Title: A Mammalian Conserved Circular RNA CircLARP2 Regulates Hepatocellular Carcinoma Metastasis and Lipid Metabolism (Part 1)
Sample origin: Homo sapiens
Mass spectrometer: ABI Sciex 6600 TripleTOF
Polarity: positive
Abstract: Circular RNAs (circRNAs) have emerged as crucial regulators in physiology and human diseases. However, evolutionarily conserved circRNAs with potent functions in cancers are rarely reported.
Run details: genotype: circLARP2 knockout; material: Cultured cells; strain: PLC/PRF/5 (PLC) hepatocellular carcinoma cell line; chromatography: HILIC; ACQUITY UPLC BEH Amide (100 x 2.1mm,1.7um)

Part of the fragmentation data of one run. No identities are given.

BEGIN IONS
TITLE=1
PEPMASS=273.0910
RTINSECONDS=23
43.055 100
57.069 100
232.173 100
END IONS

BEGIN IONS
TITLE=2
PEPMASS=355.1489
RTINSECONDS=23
153.000 7
180.058 5
181.067 13
197.062 8
261.026 100
273.091 22
274.097 7
END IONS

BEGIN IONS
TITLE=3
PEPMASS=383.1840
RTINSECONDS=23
89.059 100
107.060 33
142.937 33
251.043 33
365.308 33
383.183 100
END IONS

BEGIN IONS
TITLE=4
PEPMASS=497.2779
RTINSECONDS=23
133.080 12
133.088 6
284.171 6
307.108 12
363.157 23
363.173 29
363.192 12
441.211 17
441.223 12
441.247 12
475.275 6
497.272 100
END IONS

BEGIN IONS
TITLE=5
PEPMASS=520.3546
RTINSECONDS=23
46.065 100
89.058 10
133.083 10
307.106 30
311.135 30
363.173 74
417.365 10
419.216 40
419.253 20
473.396 10
473.423 20
473.442 20
475.275 30
475.293 30
475.312 30
475.324 20
497.293 10
520.362 10
END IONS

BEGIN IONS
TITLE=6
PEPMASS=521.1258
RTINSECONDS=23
46.063 80
232.979 40
232.996 40
311.123 100
311.140 40
363.160 40
364.151 40
364.184 60
418.353 20
419.230 40
420.215 20
420.235 60
420.258 20
474.421 20
474.454 20
476.293 40
END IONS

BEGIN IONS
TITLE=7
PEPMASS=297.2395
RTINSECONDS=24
59.991 25
72.082 25
76.948 25
88.022 100
100.082 25
116.054 50
116.063 50
148.028 75
281.046 25
281.060 25
END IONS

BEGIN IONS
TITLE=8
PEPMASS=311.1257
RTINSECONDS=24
142.932 100
END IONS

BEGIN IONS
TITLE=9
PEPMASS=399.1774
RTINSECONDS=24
71.080 4
85.100 4
142.940 12
261.008 4
358.162 4
399.183 100
END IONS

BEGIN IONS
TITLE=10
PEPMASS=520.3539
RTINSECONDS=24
46.064 100
133.080 15
251.039 15
281.043 15
307.098 30
363.171 100
419.233 74
473.426 30
475.281 60
475.303 60
497.300 15
END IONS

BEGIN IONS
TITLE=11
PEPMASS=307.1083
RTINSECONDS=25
121.020 100
213.054 100
290.064 100
END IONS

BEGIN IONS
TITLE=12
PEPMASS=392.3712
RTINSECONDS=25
46.064 33
57.069 67
89.062 67
149.026 100
150.020 33
END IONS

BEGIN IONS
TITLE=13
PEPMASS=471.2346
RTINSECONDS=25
471.215 100
471.237 100
471.273 20
END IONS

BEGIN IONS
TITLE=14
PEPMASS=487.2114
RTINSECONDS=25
89.105 6
319.108 29
319.125 6
374.018 6
375.163 100
431.218 29
431.256 18
END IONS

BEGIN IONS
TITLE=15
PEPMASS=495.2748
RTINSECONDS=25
145.102 33
253.190 33
351.170 100
375.172 33
413.324 33
415.332 67
END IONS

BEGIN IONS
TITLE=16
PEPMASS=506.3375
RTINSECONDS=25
432.240 100
END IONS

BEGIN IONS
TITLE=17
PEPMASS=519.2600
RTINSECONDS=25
281.048 25
519.266 100
END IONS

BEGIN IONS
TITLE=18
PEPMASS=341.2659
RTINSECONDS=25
57.069 100
71.083 100
97.099 100
152.059 100
229.053 100
END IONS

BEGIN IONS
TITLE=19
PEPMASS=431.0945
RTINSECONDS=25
57.074 40
73.043 20
197.046 20
261.024 80
263.044 40
319.088 20
319.105 100
326.949 20
326.975 20
337.045 40
337.066 40
375.174 100
431.092 60
END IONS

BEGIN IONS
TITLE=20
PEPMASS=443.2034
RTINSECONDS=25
142.950 9
232.974 9
233.015 19
443.203 100
END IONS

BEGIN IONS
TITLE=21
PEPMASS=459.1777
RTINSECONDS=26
89.056 20
443.191 40
459.171 100
END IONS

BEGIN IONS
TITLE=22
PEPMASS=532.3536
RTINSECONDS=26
46.068 50
133.078 25
239.143 25
239.158 25
373.119 25
375.185 25
431.233 50
431.250 25
435.345 100
435.369 50
487.295 25
END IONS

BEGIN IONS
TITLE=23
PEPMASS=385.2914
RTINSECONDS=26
385.158 14
385.194 27
385.318 100
END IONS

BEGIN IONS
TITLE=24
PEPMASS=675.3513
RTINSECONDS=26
495.265 18
551.332 61
607.392 100
663.463 97
END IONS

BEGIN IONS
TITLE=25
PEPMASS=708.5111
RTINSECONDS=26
46.064 4
551.302 4
551.342 6
607.385 35
663.444 100
END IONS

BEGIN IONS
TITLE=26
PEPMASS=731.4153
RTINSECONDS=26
69.040 1
149.054 1
163.111 4
205.116 1
527.338 1
569.300 2
569.327 2
607.354 1
607.385 2
607.416 2
663.452 5
663.495 5
675.380 1
708.516 2
729.102 1
731.418 100
END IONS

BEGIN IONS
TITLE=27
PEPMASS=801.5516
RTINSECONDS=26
219.173 100
END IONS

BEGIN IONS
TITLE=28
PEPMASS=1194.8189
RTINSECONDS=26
219.181 3
563.234 1
675.344 1
731.406 1
731.433 1
785.359 1
841.393 1
841.414 1
841.463 1
841.475 1
843.526 1
843.551 1
897.463 1
897.514 1
953.545 2
953.588 2
1009.592 1
1191.079 1
1191.128 1
1194.831 100
END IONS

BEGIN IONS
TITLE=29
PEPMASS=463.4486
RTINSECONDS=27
145.099 1
148.067 1
203.144 1
219.179 1
341.024 1
342.024 3
407.378 1
430.081 1
430.098 1
463.445 100
END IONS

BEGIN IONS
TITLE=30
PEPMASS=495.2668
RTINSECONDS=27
327.066 16
383.134 60
439.203 100
463.445 10
END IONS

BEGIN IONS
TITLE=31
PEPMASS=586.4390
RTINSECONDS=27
474.314 63
495.256 10
530.379 100
586.436 68
END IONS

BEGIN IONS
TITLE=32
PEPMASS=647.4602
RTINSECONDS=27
441.291 1
495.262 2
551.329 4
607.409 2
647.464 100
END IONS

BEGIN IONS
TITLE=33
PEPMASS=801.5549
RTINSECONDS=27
219.175 100
END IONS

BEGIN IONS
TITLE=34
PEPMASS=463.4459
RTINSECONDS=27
73.047 1
341.009 1
341.027 2
342.009 3
407.381 1
430.072 1
463.448 100
END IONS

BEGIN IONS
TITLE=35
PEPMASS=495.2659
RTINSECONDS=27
57.072 9
327.071 29
363.157 6
383.148 42
439.206 100
END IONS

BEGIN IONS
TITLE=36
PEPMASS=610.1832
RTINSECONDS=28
147.065 8
221.083 23
267.006 6
281.050 13
355.073 100
371.095 5
400.985 6
415.034 9
489.067 4
497.278 6
497.297 4
498.284 6
554.342 8
END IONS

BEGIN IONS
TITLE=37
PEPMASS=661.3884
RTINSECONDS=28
313.271 57
313.283 14
337.226 14
387.310 14
493.228 28
493.247 43
493.272 14
525.146 14
525.162 14
525.210 14
549.308 57
551.524 14
581.211 43
581.252 71
605.392 43
626.494 14
626.526 43
626.547 43
637.268 57
637.299 100
637.342 43
END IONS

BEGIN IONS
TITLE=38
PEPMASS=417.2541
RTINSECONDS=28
57.069 4
116.051 16
172.106 8
213.960 6
249.064 20
305.131 62
361.192 100
END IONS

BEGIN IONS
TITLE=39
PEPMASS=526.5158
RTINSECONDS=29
85.061 5
89.058 18
89.068 5
99.119 9
102.087 5
133.076 5
133.094 14
163.107 5
177.103 9
177.123 5
255.231 5
256.267 14
256.285 9
269.236 5
270.244 5
270.277 61
283.257 100
284.313 9
297.271 5
302.261 5
320.281 5
327.211 14
512.503 59
END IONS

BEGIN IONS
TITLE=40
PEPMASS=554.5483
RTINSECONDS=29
93.068 1
133.084 1
256.256 3
256.283 2
269.250 1
270.256 1
270.286 5
283.269 5
284.285 3
284.320 1
298.285 2
298.314 6
311.269 1
311.299 5
313.186 1
327.214 1
355.062 1
497.281 2
498.250 2
498.284 3
540.524 11
540.543 20
552.801 1
552.835 1
554.551 100
END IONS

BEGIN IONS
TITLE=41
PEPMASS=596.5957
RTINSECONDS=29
257.966 1
283.246 1
284.278 1
311.269 3
311.299 5
311.321 1
312.334 5
339.319 1
340.363 1
435.263 1
564.436 1
566.742 1
568.573 18
568.593 5
596.594 100
END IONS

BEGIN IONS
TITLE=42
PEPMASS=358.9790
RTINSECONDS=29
57.069 7
59.993 11
69.072 4
83.084 4
88.021 30
93.069 4
95.083 6
97.106 4
116.052 100
135.115 4
211.962 12
239.978 7
END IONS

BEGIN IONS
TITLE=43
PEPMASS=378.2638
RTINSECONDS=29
57.069 6
211.130 3
292.198 4
293.186 4
294.188 5
294.210 5
295.184 9
302.193 9
303.193 7
304.197 14
358.260 4
360.244 3
376.256 60
378.262 100
END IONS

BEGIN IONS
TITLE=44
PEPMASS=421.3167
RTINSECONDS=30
376.261 100
END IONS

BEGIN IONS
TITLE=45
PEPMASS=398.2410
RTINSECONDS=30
376.264 2
398.240 100
END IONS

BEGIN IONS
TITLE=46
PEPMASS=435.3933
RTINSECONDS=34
109.099 4
154.119 100
171.149 85
END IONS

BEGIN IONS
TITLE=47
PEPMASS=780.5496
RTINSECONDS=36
86.099 3
146.978 1
184.074 31
354.123 1
477.318 1
537.337 3
575.520 1
597.473 5
621.422 1
621.443 1
650.421 1
650.435 1
695.452 2
695.475 2
721.476 12
754.518 5
754.560 3
778.102 1
778.173 1
780.542 100
END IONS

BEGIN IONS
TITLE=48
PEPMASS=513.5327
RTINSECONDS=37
228.229 5
228.239 11
256.269 95
284.294 100
312.326 5
513.528 52
END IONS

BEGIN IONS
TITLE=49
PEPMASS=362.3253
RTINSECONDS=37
132.102 3
146.116 5
256.267 23
300.291 74
362.322 100
END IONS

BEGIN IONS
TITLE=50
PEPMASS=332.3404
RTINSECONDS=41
43.053 9
44.056 5
55.056 5
57.066 9
57.072 14
58.074 5
67.048 5
67.055 9
69.070 5
70.068 9
71.065 9
71.086 9
72.080 9
81.067 9
82.072 5
83.081 5
84.090 9
85.099 9
86.099 5
86.107 5
87.048 9
88.079 9
91.051 5
95.081 9
96.086 5
98.102 5
314.336 9
332.343 100
END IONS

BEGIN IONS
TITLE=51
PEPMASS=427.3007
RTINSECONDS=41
60.083 4
85.020 4
85.033 12
144.100 4
427.302 100
END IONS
